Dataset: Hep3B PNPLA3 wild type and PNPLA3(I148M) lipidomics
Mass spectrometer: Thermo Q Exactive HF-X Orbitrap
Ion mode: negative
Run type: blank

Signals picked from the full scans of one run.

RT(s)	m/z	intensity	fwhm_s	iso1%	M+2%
742	1139.156	3.1e5	16	92	92
748	825.635	1.5e5	14	46	14
748	757.647	9.5e4	15	59	17
759	860.591	1.1e5	48	-	-
760	1229.205	2.9e5	8	106	99
761	1115.213	1.4e5	8	103	102
761	793.630	9.5e4	55	-	-
765	1290.173	8.7e4	18	98	-
766	814.602	2.3e5	48	27	-
766	859.588	1.6e5	50	-	-
768	426.404	9.5e4	146	-	-
771	483.442	1.8e5	134	-	-
772	1079.189	1.2e6	14	91	94
772	965.196	9.0e5	13	94	91
772	1141.844	2.7e5	8	86	40
772	348.954	2.0e5	125	-	-
772	440.419	1.1e5	168	-	-
773	1027.866	2.1e6	7	70	25
773	1095.854	9.5e5	8	66	31
773	1017.838	3.9e5	7	64	49
773	1044.856	3.7e5	8	84	27
773	875.146	3.1e5	12	65	66
774	300.097	1.9e5	529	-	-
777	1075.884	1.2e5	6	66	-
778	1007.898	2.8e5	7	65	26
778	1019.222	3.1e5	11	84	73
779	951.235	1.7e5	10	79	78
780	649.514	8.2e6	8	41	9
780	695.504	1.1e6	6	50	14
780	749.508	1.4e5	8	42	-
780	535.521	1.4e5	7	-	-
780	214.214	1.4e5	20	-	-
781	581.526	9.6e6	8	42	8
781	571.498	1.4e6	8	40	36
781	598.517	1.3e6	8	41	7
783	297.047	1.3e5	5	-	-
784	1241.278	3.3e6	7	105	-
784	1173.291	3.1e6	6	112	-
784	223.028	1.5e6	6	-	-
784	239.059	1.1e6	6	-	-
784	313.079	5.2e5	5	22	13
784	1190.281	3.6e5	6	100	106
784	439.416	3.3e5	172	-	-
784	1287.269	2.4e5	8	87	85
784	1163.263	2.3e5	7	116	-
784	224.027	1.9e5	6	-	-
784	225.025	1.8e5	5	-	-
784	240.058	1.4e5	5	-	-
784	241.056	1.1e5	8	-	-
784	766.540	8.7e4	9	-	-
784	514.893	7.6e4	27	-	-
785	788.545	1.0e5	16	-	-
786	1027.866	1.9e6	7	72	25
786	1095.853	8.2e5	7	68	24
786	212.979	6.8e5	477	-	-
786	1044.856	3.6e5	7	63	25
786	1017.838	2.9e5	8	69	49
786	1141.844	2.6e5	8	71	32
790	1007.898	2.2e5	7	74	26
790	1075.885	1.3e5	7	65	29
794	1019.222	1.0e5	9	72	83
809	815.180	8.6e4	9	71	72
810	1019.223	2.3e5	11	93	78
810	593.123	1.6e5	8	59	36
810	905.230	1.0e5	9	77	81
822	859.588	1.3e5	53	-	-
838	240.059	8.3e4	5	-	-
839	1247.309	2.4e6	5	119	-
839	223.028	9.6e5	5	-	-
839	239.059	5.6e5	8	-	-
839	313.079	4.8e5	6	19	14
839	1237.281	2.1e5	12	119	-
839	224.027	1.8e5	4	-	-
839	297.047	1.0e5	7	-	-
839	225.025	9.7e4	5	-	-
840	1315.297	2.8e6	12	119	-
840	1264.299	3.5e5	12	117	-
840	1361.288	2.1e5	12	132	-
840	244.985	1.0e5	164	-	-
840	214.222	9.7e4	14	-	-
850	685.589	9.3e4	10	47	22
851	753.577	1.5e5	8	50	-
862	1424.177	1.4e5	13	74	-
882	214.228	1.2e5	14	-	-
882	203.060	9.8e4	24	-	-
882	622.535	8.0e4	9	-	-
883	723.536	1.5e6	10	57	17
883	453.432	4.6e5	144	-	-
883	468.450	1.9e5	113	-	-
883	214.224	1.4e5	14	-	-
883	304.914	1.3e5	197	-	-
883	727.544	8.5e4	8	-	-
883	695.595	8.2e4	8	-	-
883	645.477	8.0e4	10	-	-
883	1248.219	7.5e4	9	94	-
884	609.558	1.7e7	7	41	9
884	677.545	1.2e7	8	43	10
884	626.548	1.9e6	8	42	9
884	511.473	1.4e5	102	49	-
884	202.928	9.4e4	16	-	-
885	599.529	2.1e6	8	43	33
885	563.553	2.2e5	7	49	-
885	777.540	1.7e5	8	39	-
885	206.942	8.1e4	22	-	-
885	454.435	1.5e5	132	-	-
890	297.047	1.2e5	9	-	-
890	224.027	9.0e4	10	-	-
891	1389.315	2.3e6	12	127	-
891	1321.328	2.0e6	10	124	-
891	223.028	7.7e5	10	-	-
891	239.059	6.0e5	10	-	-
891	313.079	4.0e5	10	19	13
891	1338.318	2.5e5	10	116	-
891	1312.299	2.2e5	7	112	108
891	1311.299	1.5e5	6	-	-
892	1435.305	1.6e5	13	135	-
892	240.059	7.6e4	11	-	-
910	1307.183	7.5e4	9	116	-
910	1421.179	1.4e5	28	136	-
930	1361.211	1.4e5	21	113	-
930	1310.184	7.9e4	9	60	44
932	1364.209	1.3e5	17	70	43
935	1158.171	8.0e4	10	-	-
935	288.937	7.7e4	188	-	-
936	1413.338	3.5e5	8	126	74
936	1385.317	1.5e5	8	-	-
936	1395.346	2.3e6	6	130	-
936	1463.334	2.2e6	9	139	-
936	223.028	9.6e5	7	-	-
936	239.059	8.2e5	6	-	-
936	313.079	3.7e5	6	21	10
936	1412.336	2.5e5	8	-	-
936	1386.319	2.2e5	8	107	-
936	1509.324	2.1e5	8	110	-
936	224.027	1.3e5	7	-	-
936	225.025	1.0e5	4	-	-
936	240.059	1.0e5	7	-	-
936	241.056	8.8e4	8	-	-
936	297.047	7.9e4	8	-	-
937	214.227	7.8e4	14	-	-
938	467.447	4.8e5	154	-	-
942	1187.252	7.5e4	7	93	100
943	713.621	6.4e5	13	45	14
943	703.592	9.7e4	15	-	-
944	781.608	6.1e5	14	54	14
944	827.598	1.7e5	14	70	-
944	1301.244	1.2e5	6	102	107
945	1362.212	1.5e5	8	-	-
945	761.639	9.8e4	6	-	-
945	693.652	8.6e4	14	-	-
945	1247.219	1.1e5	9	-	-
946	1159.168	9.2e4	8	67	40
947	1309.184	9.1e4	18	80	50
958	1361.211	1.4e5	14	129	-
964	769.571	8.1e4	67	-	-
970	1459.337	1.2e5	6	132	-
970	507.478	8.1e4	24	-	-
970	525.489	8.1e4	79	-	-
971	1469.365	2.0e6	6	144	-
971	1537.352	1.9e6	8	139	-
971	223.028	9.2e5	6	-	-
971	239.059	8.0e5	6	-	-
971	481.463	6.9e5	97	-	-
971	313.078	3.7e5	6	18	-
971	1461.335	2.3e5	6	82	74
971	1584.343	2.3e5	8	105	84
971	1486.355	2.0e5	7	141	-
971	1583.342	1.4e5	7	-	-
971	224.027	1.3e5	7	-	-
971	1399.235	1.1e5	10	-	-
971	297.047	9.2e4	5	-	-
971	225.025	9.1e4	6	-	-
971	241.056	9.0e4	5	-	-
972	214.230	9.5e4	21	-	-
972	240.059	8.7e4	6	-	-
972	1513.228	8.5e4	41	-	-
973	637.589	6.9e6	7	43	11
973	627.560	7.2e5	7	45	36
973	1187.252	1.4e5	9	90	109
973	1303.244	1.3e5	11	74	-
974	705.577	4.1e6	7	43	12
974	654.579	6.5e5	7	39	13
974	751.567	5.2e5	6	61	21
974	378.918	1.4e5	409	-	-
974	1301.244	9.4e4	12	125	-
975	1248.219	4.5e5	9	101	66
975	1362.211	4.0e5	8	97	77
975	1247.218	3.2e5	10	-	-
975	1157.169	2.2e5	9	-	-
976	1361.210	2.9e5	9	-	-
976	1158.169	2.6e5	11	106	72
983	482.466	2.2e5	101	-	-
983	539.505	1.6e5	112	-	-
987	983.840	8.8e4	9	-	-
1000	1657.361	1.4e5	6	123	-
1000	226.966	1.4e5	317	-	-
1001	1543.384	1.7e6	6	134	-
1001	1611.371	1.5e6	6	146	-
1001	223.028	6.4e5	6	-	-
1001	239.059	5.3e5	6	-	-
